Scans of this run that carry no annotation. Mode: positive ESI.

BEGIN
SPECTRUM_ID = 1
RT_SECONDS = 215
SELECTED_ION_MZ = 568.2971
86.0948/9
110.0720/7
120.0817/6
129.1020/11
169.1332/47
170.1369/7
197.1276/45
226.1213/7
229.1217/6
229.1544/12
230.1133/100
231.1127/14
243.1269/7
244.1288/13
255.0937/7
272.1608/8
292.1281/7
310.1427/9
328.2222/77
329.2228/16
338.1322/48
351.2007/8
391.1960/8
409.2095/24
410.2115/10
437.2036/36
468.2468/9
568.2953/8
END

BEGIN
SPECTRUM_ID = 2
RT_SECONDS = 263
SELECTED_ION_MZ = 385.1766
84.0466/18
111.0905/14
120.0801/14
129.0962/15
144.1067/14
156.1390/19
164.1177/14
167.0697/14
179.1224/15
205.1319/30
206.1362/16
210.0591/13
213.0604/15
223.1086/14
245.1275/14
248.0963/14
255.1171/16
255.1565/15
256.0743/14
270.1947/15
289.1447/16
301.3107/15
311.0977/23
313.1377/14
314.1219/14
344.3556/13
367.1589/25
385.1738/100
END

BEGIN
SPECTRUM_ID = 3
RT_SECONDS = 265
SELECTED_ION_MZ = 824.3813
129.1009/22
212.1387/25
213.1238/27
216.1389/20
229.1587/57
230.1162/30
244.1282/40
245.1145/39
245.1808/24
331.1555/20
344.1924/31
352.2063/22
360.1900/100
431.2026/20
432.2931/24
456.1309/22
463.2551/24
473.2794/31
491.1763/37
492.1790/22
517.2079/21
523.2553/22
527.2750/31
562.2141/53
652.8048/20
707.3784/28
739.0464/21
822.4352/48
END

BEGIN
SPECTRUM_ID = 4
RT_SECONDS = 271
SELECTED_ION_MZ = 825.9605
136.0726/13
187.8166/14
202.1232/13
204.0905/13
213.1219/20
230.1136/28
231.1195/13
247.1362/17
294.8553/14
315.1766/13
326.2085/15
344.1807/56
346.2007/18
360.1941/19
413.2142/14
468.2379/13
583.3171/21
584.3070/13
614.8179/13
624.3615/16
626.3529/29
707.4036/35
708.4117/16
709.4121/17
725.4227/100
726.4227/51
780.4556/13
823.4021/16
END

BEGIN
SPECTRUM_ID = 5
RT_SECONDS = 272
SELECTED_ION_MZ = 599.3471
119.0829/9
195.1102/9
197.1282/23
200.1363/8
202.1232/7
229.1532/14
230.1116/16
245.1326/11
296.1947/18
298.1765/9
331.1611/13
332.1679/6
342.1810/12
343.1853/8
376.2248/10
377.2222/7
395.1389/6
395.2565/9
411.7352/9
441.2331/11
473.2753/100
474.2792/27
523.7746/7
529.3002/7
572.3403/12
573.2244/6
581.2983/7
583.3140/6
END

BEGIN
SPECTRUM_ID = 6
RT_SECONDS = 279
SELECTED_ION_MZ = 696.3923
101.0689/8
122.9860/5
183.1184/7
200.1387/43
201.1485/8
227.0974/5
228.1325/9
229.1375/9
245.1129/100
246.1160/19
263.1378/6
342.1747/13
355.1559/6
360.1945/14
454.2493/5
455.2668/18
457.2742/5
467.7641/6
472.2913/9
516.8102/5
517.2994/6
554.3293/6
555.3314/7
565.8406/5
583.3235/37
584.3257/20
594.3180/7
682.4151/8
END

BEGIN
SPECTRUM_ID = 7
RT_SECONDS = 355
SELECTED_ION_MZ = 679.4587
115.0835/12
116.0687/9
131.0548/10
133.0835/9
142.9443/8
169.0173/9
187.1519/10
255.0957/11
314.9358/11
343.1719/8
348.1354/11
352.1379/10
360.8720/9
371.1134/10
387.6733/12
394.2295/8
451.1670/9
476.1285/8
519.3241/9
537.9949/9
538.6973/8
553.0800/8
553.3699/9
565.3636/10
571.4157/8
660.0502/9
676.5001/10
679.4579/100
END

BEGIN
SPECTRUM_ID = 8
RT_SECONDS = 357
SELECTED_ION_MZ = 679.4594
100.0820/12
113.0602/11
126.8651/10
175.0509/9
189.1206/9
201.0671/11
214.9912/11
230.1046/10
243.1454/9
289.1241/9
314.1602/9
316.1577/10
404.1470/10
432.4405/10
437.1849/14
440.1930/9
445.2038/9
463.9749/9
473.8931/9
485.1457/9
568.0991/12
570.4754/9
593.5567/9
613.6044/10
641.8074/9
662.2892/10
677.4464/10
679.4594/100
END

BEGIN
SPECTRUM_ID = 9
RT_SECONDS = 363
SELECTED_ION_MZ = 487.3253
125.0738/14
141.9813/15
153.0865/15
176.0707/13
178.9709/15
188.9516/18
188.9926/14
200.9013/15
239.0408/15
239.9945/16
258.0546/14
262.1616/13
267.0606/11
270.8980/14
279.0000/13
303.9774/13
317.9637/11
338.9436/16
347.0172/13
350.9760/13
356.9262/13
361.1676/13
391.2758/13
394.1477/12
400.2132/15
405.1718/12
445.2724/12
487.3253/100
END

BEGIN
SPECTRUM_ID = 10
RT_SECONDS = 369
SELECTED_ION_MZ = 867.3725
437.1915/7
453.1666/100
454.1695/30
455.1666/10
456.1740/5
END

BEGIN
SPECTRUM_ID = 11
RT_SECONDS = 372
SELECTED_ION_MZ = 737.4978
136.0793/8
146.0965/8
151.0100/8
175.1299/7
191.0722/7
195.0302/7
234.0324/7
262.0613/7
270.9793/7
292.2220/9
298.9377/7
349.2977/7
397.0729/7
437.1924/24
437.2573/7
438.1966/8
439.2053/8
511.0359/7
527.2006/7
531.1653/8
550.1951/8
551.4968/7
554.1282/7
620.6271/8
644.1618/8
647.0207/7
735.0682/7
737.4969/100
END

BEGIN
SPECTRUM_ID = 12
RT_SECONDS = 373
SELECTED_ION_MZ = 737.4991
169.0489/9
200.0032/7
207.1105/8
244.0330/8
276.9183/8
325.2716/8
339.1737/10
344.1637/9
360.1553/8
395.1621/7
397.0018/9
397.8697/7
437.1943/27
438.1911/9
443.1973/10
471.1754/8
477.7442/9
480.2633/8
481.0303/10
519.8595/8
563.4977/11
572.8763/7
594.2889/10
624.9832/9
625.2615/8
721.0195/9
726.8174/10
737.4994/100
END

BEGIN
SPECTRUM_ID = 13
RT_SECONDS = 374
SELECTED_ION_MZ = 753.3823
129.0645/11
131.0050/9
135.0794/10
154.8994/12
171.1489/9
197.1682/15
224.9772/9
280.1464/9
286.1339/9
319.1803/10
336.1345/9
341.2270/9
363.9341/9
382.0774/11
391.8811/9
426.2787/14
435.8831/9
437.1936/100
438.1953/32
440.1934/8
489.2356/9
496.0570/9
514.9985/14
573.9855/10
590.3748/11
605.2409/10
620.6967/9
712.4193/9
END

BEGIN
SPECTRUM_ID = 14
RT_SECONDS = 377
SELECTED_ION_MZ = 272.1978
85.0521/11
95.0869/16
103.0553/10
115.0561/10
120.0475/12
127.0850/10
130.0444/13
130.0648/16
131.0051/7
131.0734/9
142.0761/10
145.1061/12
154.9494/8
155.0828/12
158.0527/9
159.0668/70
160.0713/29
172.0741/71
173.0829/11
177.0454/11
186.0960/12
208.1133/11
225.1445/9
226.1299/12
234.8821/8
243.7943/13
251.0990/9
272.2000/100
END

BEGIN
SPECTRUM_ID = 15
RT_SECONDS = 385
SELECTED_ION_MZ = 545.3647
134.9985/9
135.0771/9
151.0174/9
164.9259/7
201.0447/11
213.0719/8
238.0058/6
244.2318/7
273.8832/8
283.9222/7
300.2522/7
307.0033/8
316.8618/6
319.0986/7
337.1010/8
339.0053/8
340.2473/8
343.1797/7
378.2132/8
394.0209/7
414.7101/7
437.1872/6
455.3364/7
456.2956/7
470.9295/7
504.3197/7
529.3848/13
545.3638/100
END

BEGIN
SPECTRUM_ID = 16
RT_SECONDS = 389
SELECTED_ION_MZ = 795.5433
101.0611/9
134.9987/8
194.9501/9
215.0704/9
252.1523/8
284.0734/6
324.9818/7
329.8521/8
357.1216/10
384.2689/7
451.1852/7
476.0475/10
488.9155/7
510.2149/7
512.7461/6
520.1233/8
560.2766/7
579.2037/9
588.2524/6
591.1053/15
657.3226/6
686.9629/8
689.6515/11
708.0285/10
708.9863/6
734.3356/7
735.3611/8
795.5403/100
END

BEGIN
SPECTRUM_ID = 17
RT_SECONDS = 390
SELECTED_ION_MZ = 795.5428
117.0913/11
176.0631/9
176.1350/9
183.1653/8
233.1693/9
262.9476/8
296.1675/7
327.0420/9
328.1250/8
359.1455/9
385.1617/8
453.1212/7
454.8155/8
458.7540/8
482.3094/8
497.1564/10
499.3307/7
505.0552/8
521.5887/7
644.0572/7
675.3232/7
723.7402/9
734.3195/8
739.3378/10
782.9289/8
791.3170/9
793.3931/7
795.5425/100
END

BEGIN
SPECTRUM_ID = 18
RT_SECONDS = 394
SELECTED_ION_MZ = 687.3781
149.0599/3
213.1245/3
239.1330/3
317.1436/9
323.1591/4
335.1531/23
336.1520/10
353.1634/18
354.1681/5
354.7812/3
355.1693/3
376.2176/3
409.1892/100
409.2659/4
410.1942/24
413.1842/5
413.2658/4
595.3270/8
END

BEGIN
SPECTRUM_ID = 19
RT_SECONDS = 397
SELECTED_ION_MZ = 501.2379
194.1210/11
202.1062/11
208.1018/11
235.1076/12
245.1183/16
263.1570/16
267.7595/12
274.9439/11
280.0669/13
296.1503/11
297.7398/11
300.7109/12
317.1457/40
317.1878/11
318.1473/12
321.2332/13
323.1580/13
335.1525/100
336.1553/62
353.1627/66
354.1647/16
371.1680/12
376.1751/11
383.1083/11
409.1907/33
410.2022/26
443.2355/12
466.2997/12
END

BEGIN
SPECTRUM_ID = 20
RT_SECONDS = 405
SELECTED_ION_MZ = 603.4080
84.9880/13
99.9333/15
118.0890/12
137.1043/10
140.9011/11
183.0121/11
223.9800/13
287.0770/11
291.1297/11
296.2295/13
301.2114/13
302.9562/15
311.1841/11
357.1333/14
391.2213/12
409.1796/12
421.3484/11
429.2278/15
442.0442/14
469.9520/12
483.0044/14
495.1777/11
524.3669/11
528.3896/12
544.6526/13
599.0103/10
601.4162/10
603.4117/100
END

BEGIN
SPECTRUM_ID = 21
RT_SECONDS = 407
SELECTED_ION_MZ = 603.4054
84.0831/13
121.0843/11
131.0028/8
135.0033/11
140.0667/8
173.1235/8
181.0860/10
201.0844/9
217.0046/9
223.0464/8
227.1263/9
233.1851/9
235.1472/8
246.9861/8
279.1527/10
304.1125/11
309.1278/9
324.1113/9
326.1832/8
340.0166/9
375.0038/11
395.7238/11
412.1519/9
452.0594/9
464.5627/9
507.2598/9
537.3231/9
603.4058/100
END

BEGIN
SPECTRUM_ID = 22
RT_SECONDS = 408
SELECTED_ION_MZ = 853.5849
115.0796/10
170.0820/13
195.0888/11
203.0852/10
234.1789/9
288.1352/13
341.2091/9
357.1441/9
408.2909/11
432.2514/9
434.0056/9
449.1901/9
455.8589/10
482.0562/10
521.1891/9
524.2844/16
559.0255/9
560.8978/8
587.1679/10
665.0051/9
702.1111/11
737.0963/13
739.4783/9
744.0695/9
768.9578/9
808.0126/10
849.6158/14
853.5886/100
END

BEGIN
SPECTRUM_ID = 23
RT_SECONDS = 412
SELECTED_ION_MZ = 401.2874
48.8997/10
81.0684/12
86.0984/12
102.0909/14
114.8515/13
124.9894/9
129.1008/12
143.0849/10
150.0055/9
186.0526/11
193.0395/14
202.1011/12
204.1092/9
237.0349/13
245.0406/9
250.1422/10
278.9668/11
289.1754/11
291.1530/11
296.2897/12
305.1674/7
317.0463/12
320.9483/7
327.1858/13
329.2120/8
399.1719/9
399.2354/7
401.2852/100
END

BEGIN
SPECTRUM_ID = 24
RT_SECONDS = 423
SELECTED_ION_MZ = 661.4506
90.9781/10
137.0622/9
137.0995/9
152.8333/10
164.9798/10
233.1275/9
282.9320/8
306.2136/11
340.0241/13
347.8657/13
354.0739/10
357.1967/9
364.2077/8
381.2780/8
397.1648/9
400.1456/10
424.7334/8
426.8377/9
445.8259/9
451.0501/8
499.0775/9
552.2591/8
560.8743/8
567.1533/9
570.9850/9
606.6921/11
659.3372/9
661.4476/100
END

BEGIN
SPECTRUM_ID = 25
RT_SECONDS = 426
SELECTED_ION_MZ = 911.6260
117.0889/10
122.9884/14
136.0077/10
173.0818/10
299.0552/12
348.2516/9
377.1476/9
386.1847/13
409.2436/8
419.0254/9
486.1942/8
498.2742/9
522.8790/9
542.9741/14
549.4739/9
559.5006/13
625.3373/9
641.1900/8
644.2744/9
697.0114/10
703.1021/10
744.9540/9
753.2078/9
772.9766/10
851.0424/9
867.0124/8
878.3935/9
911.6284/100
END

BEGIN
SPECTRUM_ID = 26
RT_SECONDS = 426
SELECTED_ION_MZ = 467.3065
104.0628/12
153.0866/13
166.9801/13
185.1319/11
202.1035/11
211.0959/20
213.1217/11
246.9551/11
251.1684/11
257.8153/11
272.9666/16
283.1328/11
285.1848/12
289.0573/12
291.0345/11
300.0427/11
311.0857/14
333.1967/11
355.0786/11
369.0954/10
371.0266/11
373.2508/11
378.8637/11
385.2892/11
386.3011/19
429.2151/12
465.2456/18
467.3049/100
END

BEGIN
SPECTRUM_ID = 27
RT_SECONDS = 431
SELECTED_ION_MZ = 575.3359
86.9510/14
100.9934/12
111.0741/21
123.0018/9
147.1103/10
161.0915/9
220.9756/17
223.1330/9
242.2836/10
244.9445/10
260.1702/9
266.1457/9
281.0630/9
286.0910/9
296.2193/9
297.1835/27
298.7841/9
299.1635/100
300.1682/21
301.1681/15
317.1711/27
333.0883/21
372.9556/10
394.3220/11
445.2727/9
457.1806/10
470.2496/11
485.2177/10
END

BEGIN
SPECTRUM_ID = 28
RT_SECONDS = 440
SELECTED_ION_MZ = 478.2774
97.0999/8
137.1298/10
177.0058/9
178.0918/9
220.9732/8
222.1103/8
225.0880/8
255.1347/10
259.1992/10
267.1614/9
269.1700/10
277.0048/9
279.1546/8
279.1961/9
280.1569/8
308.9323/9
308.9715/8
312.9080/8
313.2035/10
358.1518/11
359.2285/8
365.8106/9
366.1452/14
395.3209/8
422.2176/16
459.3504/8
476.3182/12
478.2783/100
END

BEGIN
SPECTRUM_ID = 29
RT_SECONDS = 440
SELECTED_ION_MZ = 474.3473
79.0620/65
87.0426/47
108.0869/100
132.1042/51
149.0090/50
157.1198/49
159.1468/74
175.0725/51
193.1170/43
203.1760/62
213.0462/48
226.9888/47
271.1697/46
273.7784/63
315.1909/53
331.1641/46
332.1851/43
340.2002/51
342.2971/48
345.0168/44
350.0345/47
357.1480/47
376.2872/45
385.0526/62
395.1628/46
421.7032/47
422.2299/47
445.0666/53
END

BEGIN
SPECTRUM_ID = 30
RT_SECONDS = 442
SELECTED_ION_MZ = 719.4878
109.0986/16
116.0711/14
153.0470/14
158.1251/15
172.9901/15
177.1088/16
191.0010/20
256.9412/17
265.1828/17
271.1629/14
291.2275/16
292.2411/15
342.1974/14
396.2855/14
413.2705/17
438.2815/15
452.2919/18
503.2917/14
509.0119/15
510.9288/20
518.2341/16
519.2981/14
576.4175/17
577.5176/24
599.3887/15
624.9290/24
673.3818/19
719.4862/100
END

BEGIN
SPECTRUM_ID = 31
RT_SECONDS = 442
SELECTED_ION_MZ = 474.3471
87.0433/100
99.0826/53
101.0930/46
108.0852/59
115.0390/36
117.0907/47
119.0824/35
157.1212/76
172.0762/44
176.0640/54
178.0784/51
191.1411/51
211.1604/46
271.1204/42
273.2029/50
277.1137/37
301.1694/36
306.0395/37
312.1627/48
318.2047/35
324.9137/52
344.2377/41
364.1885/38
390.1950/37
398.3146/51
414.2653/50
462.5552/38
466.2867/39
END

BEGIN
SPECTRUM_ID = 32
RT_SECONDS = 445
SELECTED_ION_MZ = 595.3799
149.0115/11
164.1155/11
184.0705/12
187.1444/11
189.1349/12
215.9782/11
232.0514/14
240.0964/12
263.1380/13
284.9991/14
290.0553/16
302.1573/16
304.1475/12
305.1711/11
319.2272/14
322.9211/12
336.1244/12
337.0982/12
338.2086/11
342.1685/12
342.8933/12
358.9048/12
393.0832/12
438.1864/12
446.0781/12
535.2831/13
541.5809/12
595.3836/100
END

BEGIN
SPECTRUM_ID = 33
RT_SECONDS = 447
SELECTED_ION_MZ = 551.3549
82.9459/12
104.9894/12
115.0858/13
150.0589/12
180.0334/16
186.1039/16
191.0668/14
205.1242/13
233.1090/13
245.1430/12
249.1338/17
251.1428/12
290.9153/13
301.1141/15
326.1830/12
335.1841/12
379.1668/30
380.1586/12
381.1795/14
397.1208/12
432.2675/12
457.2049/12
491.2253/13
499.2146/14
510.2143/15
548.3646/13
549.3723/13
551.3520/100
END

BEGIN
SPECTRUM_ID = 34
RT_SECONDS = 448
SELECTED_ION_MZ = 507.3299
110.0956/12
125.0584/10
133.0152/10
135.1175/10
171.1415/11
176.0708/10
177.0059/9
178.0813/11
189.1485/10
211.1326/9
216.8936/11
228.1194/10
243.1865/10
244.1236/10
259.1161/10
280.0971/9
287.1812/11
304.1856/10
326.2015/11
328.2188/10
341.2388/9
359.2626/10
367.8515/11
376.2914/10
407.1512/11
407.2555/11
504.2918/11
507.3303/100
END

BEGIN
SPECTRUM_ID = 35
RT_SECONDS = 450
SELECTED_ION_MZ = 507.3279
128.0684/13
130.0241/16
135.1189/23
153.1260/22
164.9849/18
171.1429/16
172.1363/13
175.0356/15
175.1066/14
176.0628/14
188.9653/14
192.1016/13
193.0893/17
206.8906/13
217.0516/15
259.1127/13
263.1313/16
331.1170/16
331.2509/13
335.0462/15
344.9206/16
371.8617/14
421.2119/13
426.8583/16
449.2702/16
504.2802/14
505.3325/24
507.3285/100
END

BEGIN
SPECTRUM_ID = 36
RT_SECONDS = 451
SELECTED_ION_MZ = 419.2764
111.0425/12
128.0819/14
136.0772/20
149.0283/12
162.0539/15
177.0613/16
194.9111/17
195.0194/15
199.0852/10
210.9910/11
226.9198/16
229.2164/13
232.9272/18
235.0436/10
259.1959/18
289.0132/11
293.1407/17
301.1213/15
309.1496/15
316.9330/11
319.0671/13
325.1752/18
333.1675/9
344.2527/9
380.4516/19
399.1639/11
417.3138/11
419.2758/100
END

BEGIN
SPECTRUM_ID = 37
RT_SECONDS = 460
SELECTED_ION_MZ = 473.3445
110.0531/9
115.0752/7
119.0888/8
131.0027/6
151.1225/7
156.0620/6
177.0849/8
183.1462/8
193.0476/7
204.1118/6
211.0571/7
211.1756/8
213.0735/6
216.0976/6
217.0484/7
224.1252/7
236.2457/6
256.2182/7
268.8207/7
310.1602/7
375.9704/6
397.2198/6
405.1673/6
412.2404/7
414.2610/7
417.2118/8
427.2357/6
473.3444/100
END

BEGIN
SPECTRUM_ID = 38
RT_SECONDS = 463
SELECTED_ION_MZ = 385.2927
126.0496/5
161.0939/4
175.0357/5
190.1313/5
202.1064/4
208.1422/6
216.0279/7
218.1162/6
225.1745/6
227.0270/6
233.0336/4
233.0973/5
237.2984/5
276.1123/3
293.1819/4
324.3297/20
325.3327/6
326.2016/6
326.7152/4
327.0815/7
328.0820/6
346.0516/6
346.2550/5
348.2955/5
369.1528/5
369.1872/5
383.2105/10
385.2917/100
END

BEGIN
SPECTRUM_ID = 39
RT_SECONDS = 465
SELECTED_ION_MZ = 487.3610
90.9802/10
103.0575/11
109.1030/10
122.0929/12
136.0705/11
139.0361/13
154.0919/10
161.0309/12
195.0058/12
208.0936/10
226.9351/14
245.1231/12
246.1189/9
265.0669/11
273.1673/11
274.1100/10
274.1374/12
281.1830/11
291.1308/22
321.2018/9
361.2211/12
371.1598/13
375.1898/12
376.1835/14
404.0328/11
471.0302/9
485.3578/11
487.3590/100
END

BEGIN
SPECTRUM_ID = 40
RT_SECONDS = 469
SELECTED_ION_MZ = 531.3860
111.1179/14
119.0868/13
135.0011/18
187.1144/13
189.2086/15
190.0518/14
209.0838/12
215.1638/12
216.0921/15
220.1318/28
225.0909/16
234.1455/14
257.1422/16
278.8873/14
281.1493/16
293.1714/12
299.1687/17
307.0039/17
309.1917/13
334.2099/15
354.2312/18
376.2216/13
400.7067/15
417.2856/13
432.2888/17
474.2624/22
478.2840/14
531.3828/100
END

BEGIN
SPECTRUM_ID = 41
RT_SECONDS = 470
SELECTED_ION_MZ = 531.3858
99.0808/12
107.9658/14
111.0927/14
136.0771/12
137.1308/10
153.1233/11
164.1025/12
166.9645/11
175.0381/11
177.0030/10
182.0691/9
185.0830/12
220.1257/8
240.0590/11
242.0838/9
275.3329/10
280.1554/12
302.1534/10
308.8908/10
323.0956/10
341.2126/10
365.1900/17
366.2019/10
387.2163/11
413.9173/10
417.2607/9
499.3081/9
531.3891/100
END

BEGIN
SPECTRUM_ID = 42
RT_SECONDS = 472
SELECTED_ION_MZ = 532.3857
50.0644/15
99.0782/16
102.1006/18
108.0254/18
108.0864/17
117.0880/17
118.0387/17
137.1037/17
153.1268/19
161.9775/16
181.9238/16
210.1508/16
230.1526/16
264.1569/21
267.1895/30
268.1956/31
268.2208/16
290.2103/100
291.2076/22
300.1517/15
308.2126/17
334.1941/19
342.0494/16
363.0010/17
426.3231/16
523.4727/17
529.3911/20
532.3898/45
END

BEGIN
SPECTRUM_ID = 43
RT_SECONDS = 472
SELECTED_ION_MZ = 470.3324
132.9917/16
140.0640/13
149.0594/16
149.9904/13
158.0197/12
178.1177/13
179.1167/17
181.1245/14
193.1356/15
201.0359/13
201.1064/15
206.0615/13
221.0758/13
225.0712/30
260.1272/11
262.0127/12
297.0978/15
297.8967/15
305.1712/29
306.1847/13
337.2026/13
359.1971/12
407.2338/13
443.3190/100
444.3230/20
444.4026/12
445.3166/24
470.3278/28
END

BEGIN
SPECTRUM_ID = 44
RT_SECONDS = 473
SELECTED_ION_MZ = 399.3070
80.8803/3
86.0945/4
91.0576/5
97.0644/3
99.0624/9
111.0462/5
130.0464/5
133.1133/7
157.0766/5
168.8781/4
185.0502/5
192.9562/3
197.0982/7
212.0631/3
223.0637/4
230.0533/3
231.0977/5
260.9582/5
277.0900/4
281.1451/6
285.1021/8
292.9392/5
302.1874/5
355.2110/4
393.2395/4
397.2350/13
397.3182/4
399.3069/100
END

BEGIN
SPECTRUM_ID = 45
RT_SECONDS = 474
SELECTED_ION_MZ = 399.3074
86.0946/10
89.0186/5
123.0807/6
130.9958/9
137.0527/7
157.0749/8
164.0768/6
165.0561/7
167.0696/8
175.1037/6
186.9454/7
193.0502/7
211.0772/7
228.0827/7
235.0919/7
246.2459/6
271.2117/5
277.0009/6
283.2893/7
299.2540/7
331.0946/5
343.2201/6
352.0263/7
375.1034/7
384.7865/8
395.3674/6
397.2353/13
399.3077/100
END

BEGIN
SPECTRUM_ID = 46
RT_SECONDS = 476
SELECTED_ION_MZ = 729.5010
95.0831/8
135.0011/7
140.0645/12
153.0694/7
195.9757/8
198.0489/11
200.0429/9
209.1126/7
222.8804/7
267.2428/8
328.8566/8
344.1607/7
351.1177/7
376.2470/100
377.2508/33
419.9131/7
432.2104/7
436.2285/11
443.8974/11
485.9751/7
487.8921/7
586.5038/8
589.5193/10
590.5361/9
591.5327/22
592.5536/17
644.1736/7
726.5150/17
END

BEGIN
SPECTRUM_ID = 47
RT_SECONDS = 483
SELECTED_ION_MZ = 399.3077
102.0949/9
129.0352/11
149.1326/8
151.0370/14
153.0519/10
159.0238/11
162.8342/10
176.0679/10
216.1473/10
251.1744/13
253.8183/11
254.2936/13
285.1029/23
286.1108/7
300.2593/7
311.2992/8
331.2072/10
338.3105/9
353.2287/12
354.2270/7
356.1980/8
357.1363/6
359.1189/6
366.4100/18
374.0073/11
395.9056/6
397.2357/37
399.3069/100
END

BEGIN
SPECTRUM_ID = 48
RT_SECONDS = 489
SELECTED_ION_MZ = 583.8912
115.0752/14
141.0944/12
186.1230/15
187.1958/14
193.0919/13
215.1374/13
233.1686/17
244.1606/13
287.0394/17
293.1678/14
295.1795/14
302.2122/24
331.2196/20
331.7284/12
336.2868/18
367.2260/12
377.3056/13
389.2549/18
446.2749/16
447.2917/18
447.3674/13
448.2950/14
458.2344/12
483.3706/13
487.3077/14
561.3646/17
563.3727/12
583.8914/100
END

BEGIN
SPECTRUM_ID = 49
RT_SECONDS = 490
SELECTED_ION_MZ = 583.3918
117.0898/27
125.0605/11
157.1075/15
157.1163/13
177.1143/17
181.9539/15
207.1280/11
223.0614/12
234.1790/14
242.2913/14
251.9787/15
258.9145/11
259.1384/11
288.1657/14
302.2044/15
331.2091/12
357.1255/13
362.1658/11
363.9613/15
389.2475/20
448.2962/21
467.3910/13
504.3246/12
505.3503/11
566.9641/11
569.2622/16
581.3588/14
583.3913/100
END

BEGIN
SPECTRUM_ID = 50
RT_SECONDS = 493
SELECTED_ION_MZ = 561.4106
52.0833/33
99.0846/36
108.0879/79
113.0331/38
115.0795/63
117.0912/90
133.0818/33
157.1198/100
159.1369/34
175.1314/45
176.1378/33
199.1977/39
231.1621/39
233.1749/45
234.1800/36
235.9561/31
251.1875/45
288.1255/38
291.2184/50
301.1047/33
367.2803/38
377.1982/31
479.3523/59
480.3499/31
500.7183/31
501.3310/96
527.2736/42
559.3152/34
END

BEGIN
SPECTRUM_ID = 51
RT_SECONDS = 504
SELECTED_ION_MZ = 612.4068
89.0619/10
141.0661/9
157.1019/10
165.0666/7
175.1329/13
176.0628/8
186.1249/11
215.1501/10
219.0653/8
241.0458/8
255.1504/7
271.2383/7
273.1866/7
279.2491/11
291.0784/7
293.0931/7
297.1501/8
302.7140/11
353.3560/7
358.9986/8
363.1689/7
368.1753/8
408.3029/9
483.1872/8
610.3346/8
610.3661/9
610.4141/8
612.4052/100
END

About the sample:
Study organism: Homo sapiens
Instrument: maXis
Preparation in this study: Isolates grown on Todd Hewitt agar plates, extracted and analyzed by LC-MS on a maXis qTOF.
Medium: Todd Hewitt agar
Material: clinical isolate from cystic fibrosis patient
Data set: CF Strains Todd Hewitt Agar
Accession: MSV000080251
